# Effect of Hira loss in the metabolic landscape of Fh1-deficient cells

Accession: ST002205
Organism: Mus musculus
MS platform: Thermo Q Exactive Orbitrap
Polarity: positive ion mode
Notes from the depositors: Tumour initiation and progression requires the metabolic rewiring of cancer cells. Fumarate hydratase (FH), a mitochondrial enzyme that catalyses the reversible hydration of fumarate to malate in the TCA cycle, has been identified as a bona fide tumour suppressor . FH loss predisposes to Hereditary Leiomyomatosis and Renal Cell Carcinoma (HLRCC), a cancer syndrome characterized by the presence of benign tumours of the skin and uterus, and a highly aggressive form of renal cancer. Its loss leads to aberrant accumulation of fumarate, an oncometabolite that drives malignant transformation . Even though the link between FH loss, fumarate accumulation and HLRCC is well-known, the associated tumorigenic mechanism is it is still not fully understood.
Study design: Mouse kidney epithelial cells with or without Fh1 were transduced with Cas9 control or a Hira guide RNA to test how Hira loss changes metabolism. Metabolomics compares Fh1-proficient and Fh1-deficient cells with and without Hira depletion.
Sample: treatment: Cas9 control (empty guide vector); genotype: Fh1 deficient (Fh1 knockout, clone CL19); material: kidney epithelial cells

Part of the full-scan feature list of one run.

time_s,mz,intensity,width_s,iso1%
7,101.071,1.7e7,29,-
25,79.021,2.4e6,24,-
37,74.097,4.3e6,8,-
53,101.071,1.3e7,27,-
63,143.081,5.0e6,68,-
63,95.060,3.8e6,38,-
63,74.097,2.7e6,7,-
75,812.543,2.8e6,6,47
76,762.528,3.4e6,7,44
77,750.542,5.2e6,13,45
77,674.461,2.8e6,7,41
78,391.284,1.4e8,13,25
78,436.342,2.4e7,14,26
78,806.568,1.8e7,14,55
78,149.023,1.4e7,16,8
78,832.584,7.7e6,13,56
78,768.552,7.0e6,17,52
78,724.527,6.6e6,15,43
78,748.526,6.1e6,12,43
78,766.536,4.8e6,12,50
78,767.576,4.4e6,17,-
78,754.537,4.0e6,14,-
78,820.617,4.0e6,16,-
78,190.050,3.9e6,15,-
78,81.394,3.7e6,5,-
78,740.521,3.3e6,14,-
78,778.537,2.8e6,13,53
78,722.511,2.5e6,12,44
79,780.553,1.2e7,14,47
79,804.552,4.2e6,12,47
79,790.570,3.6e6,15,-
80,834.599,1.1e7,15,50
80,84.284,4.0e6,7,-
80,818.603,3.4e6,17,61
82,758.568,9.5e7,16,47
82,730.537,3.8e7,14,44
82,808.583,2.8e7,15,50
82,784.583,2.4e7,16,45
82,782.568,2.3e7,16,47
82,810.598,1.9e7,18,51
82,706.537,1.8e7,15,43
82,756.553,1.5e7,14,48
82,794.603,1.4e7,18,52
82,768.588,1.2e7,16,48
82,792.588,1.2e7,15,52
82,746.568,1.1e7,18,47
82,766.573,9.4e6,14,-
82,716.558,8.4e6,17,45
82,744.553,7.5e6,15,44
82,836.614,6.9e6,16,50
82,772.583,6.9e6,18,54
82,718.537,6.9e6,15,40
82,742.573,3.9e6,15,44
82,728.522,3.6e6,14,41
82,678.506,3.1e6,14,35
82,770.566,2.7e6,16,47
82,720.551,2.7e6,17,45
82,752.557,2.6e6,16,57
82,87.399,2.4e6,17,7
83,760.583,1.1e8,18,43
83,732.553,1.1e8,16,43
83,786.599,5.9e7,18,48
83,703.574,2.1e7,16,41
83,718.573,1.9e7,17,45
83,704.522,1.7e7,15,44
83,744.589,1.3e7,18,46
83,812.613,8.1e6,17,49
83,770.603,5.5e6,18,49
83,81.394,5.1e6,6,-
83,84.508,4.6e6,16,-
83,772.619,3.7e6,20,53
83,690.542,3.0e6,15,40
84,746.604,1.4e7,18,47
84,408.368,6.4e6,14,-
84,701.558,4.9e6,14,38
84,774.598,4.4e6,17,42
84,279.159,4.1e6,18,20
84,434.384,3.2e6,14,22
84,391.341,3.0e6,13,28
85,814.630,3.4e6,18,-
86,414.285,1.8e7,12,24
86,397.258,5.4e6,12,27
87,341.195,5.2e6,14,17
87,442.316,3.2e6,12,19
88,183.078,7.6e6,8,-
88,101.071,6.7e6,13,-
90,522.355,5.5e6,9,35
90,524.371,4.7e6,10,37
90,207.159,3.3e6,7,-
90,560.327,2.4e6,8,33
91,496.339,9.7e6,9,25
92,371.326,3.0e6,7,26
92,494.324,2.4e6,8,30
93,343.295,1.5e7,5,18
93,318.300,1.1e7,16,-
93,348.310,5.2e6,14,22
93,362.326,3.7e6,9,22
93,344.227,2.6e6,5,-
93,193.143,2.4e6,6,-
94,239.148,6.5e6,3,-
94,190.089,4.7e6,5,-
94,300.201,4.2e6,3,-
94,239.139,2.8e6,5,-
95,162.058,2.2e7,3,-
95,247.166,5.1e6,5,-
95,112.087,5.0e6,9,-
95,195.123,4.6e6,5,-
95,189.113,4.2e6,7,-
95,229.154,2.6e6,3,-
98,171.113,4.0e7,18,9
98,185.097,2.7e7,8,10
98,110.065,1.1e7,8,8
98,123.096,3.7e6,8,-
99,101.071,1.7e7,22,5
99,104.070,1.2e7,10,5
99,186.123,5.9e6,20,10
99,124.087,5.4e6,13,8
99,212.084,3.5e6,27,-
99,190.107,2.7e6,17,-
100,95.060,4.2e6,30,-
100,125.071,3.2e6,15,-
101,220.118,5.7e7,8,10
101,74.097,2.7e6,62,-
102,212.095,4.7e8,27,-
102,214.090,2.2e7,27,9
102,232.154,1.0e7,9,12
102,194.084,9.9e6,28,-
102,274.273,9.4e6,23,18
103,214.099,3.5e6,27,11
103,198.087,3.2e6,10,-
105,246.242,2.8e6,35,19
105,370.354,2.5e6,22,17
105,212.103,2.5e6,18,-
106,104.070,9.3e6,13,-
106,114.091,2.8e6,25,5
106,79.021,2.5e6,35,-
107,213.098,3.5e7,27,-
109,369.351,8.1e6,23,-
109,423.182,4.9e6,24,19
110,234.077,8.5e6,29,9
110,146.165,3.9e6,24,-
114,445.164,2.8e6,23,-
117,112.087,4.8e6,14,-
117,326.377,3.3e6,21,27
119,185.128,3.5e6,41,11
124,101.071,3.6e6,35,-
130,123.055,1.1e7,20,7
131,79.021,2.4e6,38,-
142,428.275,2.4e6,33,-
151,166.097,1.1e7,18,9
151,189.113,7.3e6,15,10
151,400.244,4.0e6,42,20
151,257.149,2.4e6,28,14
152,143.082,8.9e6,19,7
154,703.574,5.7e6,15,42
155,225.134,3.5e6,6,-
155,302.305,3.1e6,6,19
155,524.371,2.8e6,5,31
155,522.355,2.6e6,5,27
156,124.087,4.4e7,5,6
156,247.166,2.4e7,3,12
156,239.139,8.2e6,6,13
156,228.123,7.1e6,3,-
156,176.074,6.6e6,3,-
156,229.155,6.4e6,6,-
156,496.339,5.6e6,5,28
156,187.108,5.5e6,5,-
156,262.144,5.3e6,3,-
156,343.295,4.8e6,5,-
156,165.114,3.3e6,5,-
156,202.180,2.7e6,5,-
157,123.055,6.4e7,5,7
157,326.378,5.1e7,5,-
157,118.086,2.0e7,5,5
157,332.331,2.0e7,6,24
157,125.071,1.1e7,5,-
157,83.060,7.9e6,57,7
157,274.274,4.3e6,5,-
157,102.074,2.6e6,5,-
158,104.071,5.8e6,6,-
158,168.066,3.0e6,6,-
159,150.112,2.8e6,6,-
159,271.074,2.4e6,5,-
160,170.081,2.5e8,7,9
160,152.071,1.8e7,7,8
160,118.123,4.2e6,6,6
162,304.299,2.4e7,15,23
163,95.060,5.3e6,15,-
163,144.982,2.8e6,61,-
163,90.091,2.5e6,9,-
164,232.154,2.6e7,7,12
164,112.087,9.4e6,28,-
173,220.118,1.0e8,8,10
173,242.100,6.4e6,8,9
177,83.060,8.8e6,39,-
177,104.071,7.3e6,43,-
177,79.021,2.5e6,10,-
184,198.087,1.1e7,9,8
190,112.087,4.7e6,6,-
190,120.081,3.6e6,19,-
191,210.134,8.3e6,9,7
192,218.138,2.9e6,10,10
197,325.153,1.3e7,10,12
198,114.066,1.4e8,8,0
198,227.125,8.5e6,8,9
198,115.069,8.0e6,8,2
198,112.087,4.7e6,9,-
199,166.097,6.6e6,86,-
202,141.066,2.8e6,10,6
204,79.021,2.6e6,9,-
206,132.102,6.0e6,5,-
208,166.086,4.5e8,10,10
208,120.081,1.7e8,9,0
208,121.084,1.5e7,9,4
208,207.113,5.3e6,10,15
208,103.054,3.4e6,9,9
208,377.173,3.1e6,13,21
208,548.296,2.6e6,10,33
209,118.065,3.7e6,8,9
209,190.086,2.7e6,10,14
209,149.060,2.4e6,9,13
210,118.086,5.0e6,8,-
212,132.102,9.8e6,6,-
213,83.060,6.7e6,5,-
214,124.087,4.9e6,12,-
216,112.087,5.0e6,8,-
221,83.060,7.5e6,10,-
226,104.071,9.9e6,17,-
226,112.087,7.9e6,9,-
227,83.060,9.9e6,28,-
227,124.087,5.9e6,16,-
227,143.081,5.9e6,60,-
227,79.021,4.1e6,35,-
227,88.076,2.6e6,30,-
227,137.046,2.4e6,9,-
229,86.096,1.6e7,7,-
229,112.087,4.6e6,3,-
230,104.071,5.9e6,7,-
235,87.100,2.9e6,6,-
236,132.096,2.5e6,9,-
238,132.102,4.3e8,12,0
238,86.096,6.1e7,9,-
238,133.105,2.9e7,12,2
238,173.128,7.0e6,12,11
239,130.050,1.3e7,12,5
239,219.097,1.2e7,14,10
241,241.079,3.3e6,12,10
243,204.123,6.6e7,14,10
246,124.087,5.1e6,20,-
249,104.071,9.3e6,9,-
250,112.087,9.5e6,15,5
250,124.087,6.8e6,6,-
250,143.081,6.3e6,37,-
250,95.060,5.6e6,39,-
250,88.076,2.6e6,7,-
250,90.091,2.4e6,58,-
251,141.066,3.7e6,14,9
253,133.106,8.5e6,6,-
253,118.082,2.9e6,9,-
256,118.086,4.6e8,15,6
256,104.071,5.3e6,8,-
256,189.087,3.9e6,17,9
256,343.189,3.1e6,20,-
257,514.312,4.1e6,21,31
258,118.083,2.6e6,6,-
260,86.096,5.7e7,9,6
260,133.105,2.1e7,12,2
260,166.097,5.0e6,5,-
263,112.087,6.1e6,13,-
264,79.021,2.9e6,8,-
266,104.071,5.6e6,7,-
270,124.087,5.5e6,10,-
275,150.058,2.4e8,14,0
275,133.032,4.5e7,14,5
275,151.062,1.3e7,14,1
275,104.053,1.0e7,14,5
275,361.145,3.7e6,16,13
281,79.021,2.4e6,13,-
285,112.087,6.3e6,12,-
293,205.097,4.4e7,15,11
293,188.071,2.8e7,14,11
293,123.055,4.7e6,51,-
294,416.184,4.3e6,18,19
295,112.087,7.1e6,36,-
299,139.050,3.2e6,9,-
301,423.182,4.4e6,110,16
309,166.097,7.7e6,281,-
309,143.081,6.5e6,44,-
309,124.087,6.3e6,25,-
312,79.021,2.7e6,6,-
315,104.071,8.1e6,55,5
319,123.055,2.7e6,22,-
326,124.087,5.3e6,11,-
327,72.081,1.2e7,7,-
330,83.060,6.6e6,8,-
332,80.131,1.1e7,7,-
333,194.084,9.2e6,164,-
333,500.296,3.3e6,21,28
333,79.021,2.6e6,15,-
334,72.081,2.2e7,13,6
335,125.130,2.4e6,7,17
337,118.086,1.8e8,16,6
337,159.113,3.0e6,17,-
339,126.136,1.1e8,17,6
339,80.131,1.9e7,8,-
339,125.130,2.7e6,10,-
340,72.081,1.7e7,9,-
341,83.060,8.2e6,35,-
342,112.087,7.4e6,19,-
344,79.021,2.5e6,6,-
349,90.091,2.9e6,15,-
349,173.092,2.8e6,26,9
353,90.091,3.0e6,4,5
357,112.087,7.3e6,9,-
357,90.091,2.7e6,36,-
358,95.060,4.3e6,5,-
361,70.065,3.4e6,4,-
362,125.071,3.3e6,241,-
363,124.087,6.3e6,77,-
365,95.060,4.2e6,18,-
369,116.071,2.9e8,20,0
369,117.074,1.7e7,20,2
369,327.158,1.4e7,27,13
369,70.065,4.7e6,11,7
371,101.071,1.7e7,133,-
373,70.065,4.4e6,7,-
373,79.021,2.5e6,18,-
382,95.060,4.0e6,7,-
388,170.092,8.0e6,75,-
388,104.071,7.2e6,74,-
388,112.087,6.8e6,25,-
388,95.060,4.3e6,26,7
388,79.021,2.5e6,18,-
389,143.081,5.6e6,106,-
389,134.081,4.4e6,19,5
395,101.071,1.4e7,21,-
395,112.087,6.3e6,9,-
402,423.182,6.5e6,36,16
406,112.087,4.5e6,17,-
409,445.164,2.6e6,25,-
412,393.168,2.8e6,20,16
414,234.077,1.0e7,27,8
416,212.105,2.7e6,49,-
419,123.044,4.0e6,12,9
420,165.054,1.6e7,23,10
420,119.049,2.8e6,23,-
421,182.081,9.5e7,23,10
421,136.076,1.2e7,24,10
421,383.217,2.9e6,314,24
423,162.112,9.7e7,21,7
425,147.044,2.4e6,22,11
426,146.117,1.2e7,21,8
446,709.071,5.6e6,24,9
447,446.053,2.5e6,24,10
449,711.068,1.2e7,23,9
449,499.056,2.7e6,26,-
450,713.065,1.4e7,22,9
450,717.059,6.3e6,22,7
452,338.049,2.6e6,22,-
457,104.071,8.4e6,8,-
457,205.068,5.7e6,14,8
459,83.060,8.2e6,26,-
459,95.060,4.6e6,6,-
460,112.087,8.0e6,14,-
460,124.087,6.6e6,76,-
460,118.086,3.3e6,17,-
460,170.092,2.8e6,31,11
462,104.070,1.2e7,12,-
468,383.217,2.4e6,88,-
470,143.081,5.6e6,62,7
470,186.123,3.9e6,329,-
470,400.243,2.7e6,86,-
475,101.071,2.2e7,64,4
475,112.087,1.1e7,14,5
475,83.060,9.0e6,27,-
475,175.108,7.8e6,15,7
475,95.060,6.0e6,21,-
475,125.071,3.6e6,24,-
475,79.021,3.3e6,34,-
475,90.091,3.1e6,12,-
476,124.087,5.4e6,10,-
483,125.071,3.1e6,67,-
489,112.087,8.8e6,9,-
489,95.060,5.0e6,17,-
489,90.055,2.7e6,8,3
497,83.060,7.8e6,10,-
504,104.070,1.5e7,41,-
504,83.060,6.0e6,10,-
504,315.158,5.0e6,56,13
505,124.087,5.6e6,22,-
505,120.065,2.9e6,6,-
507,382.200,3.1e6,71,-
509,275.134,2.7e6,15,12
510,171.113,2.7e7,89,9
510,112.087,9.3e6,48,-
510,83.060,6.7e6,10,7
510,124.087,5.4e6,8,-
511,95.060,4.9e6,13,-
511,102.055,4.7e6,5,-
514,445.164,1.1e7,38,14
